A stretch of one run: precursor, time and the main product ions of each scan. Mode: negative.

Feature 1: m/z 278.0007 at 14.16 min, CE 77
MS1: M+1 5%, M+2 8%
mz <- c(51.682, 61.989, 69.749, 76.639, 89.930, 111.333, 111.372, 199.073, 223.508)
intensity <- c(73, 100, 80, 78, 78, 98, 70, 79, 79)

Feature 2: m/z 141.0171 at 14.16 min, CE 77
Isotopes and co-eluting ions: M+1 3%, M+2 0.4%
mz <- c(59.014)
intensity <- c(100)

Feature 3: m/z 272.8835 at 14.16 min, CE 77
mz <- c(99.926, 116.929, 236.862, 272.883)
intensity <- c(32, 100, 5, 11)

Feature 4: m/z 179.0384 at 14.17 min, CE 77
mz <- c(78.959, 96.970, 122.004, 136.100)
intensity <- c(11, 11, 10, 100)

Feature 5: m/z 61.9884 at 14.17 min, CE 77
mz <- c(45.994, 61.988)
intensity <- c(7, 100)

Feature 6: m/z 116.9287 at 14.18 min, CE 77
mz <- c(54.403, 73.030, 78.360, 99.926, 116.929)
intensity <- c(2, 8, 2, 38, 100)

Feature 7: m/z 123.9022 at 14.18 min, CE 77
mz <- c(43.128, 59.223, 77.673, 114.598, 123.902)
intensity <- c(9, 9, 9, 10, 100)

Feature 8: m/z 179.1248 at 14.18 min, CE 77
mz <- c(78.959, 96.969, 136.099)
intensity <- c(5, 6, 100)

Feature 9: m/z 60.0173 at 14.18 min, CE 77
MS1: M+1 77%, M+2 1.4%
mz <- c(60.017)
intensity <- c(100)

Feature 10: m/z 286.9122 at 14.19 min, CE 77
mz <- c(71.749, 87.413, 129.208, 141.045, 214.915, 232.925)
intensity <- c(20, 22, 20, 23, 28, 100)

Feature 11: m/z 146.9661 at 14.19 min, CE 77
mz <- c(45.204, 54.021, 61.261, 61.988, 75.862, 115.146)
intensity <- c(5, 6, 5, 100, 6, 6)

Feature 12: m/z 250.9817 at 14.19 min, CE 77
mz <- c(62.089, 70.859)
intensity <- c(100, 95)

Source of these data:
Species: Escherichia coli
MS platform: Thermo Orbitrap Exploris 240
Treatment: untreated growth control
Material: bacterial cell pellet
Time: 2 h
Strain: clinical isolate
Study: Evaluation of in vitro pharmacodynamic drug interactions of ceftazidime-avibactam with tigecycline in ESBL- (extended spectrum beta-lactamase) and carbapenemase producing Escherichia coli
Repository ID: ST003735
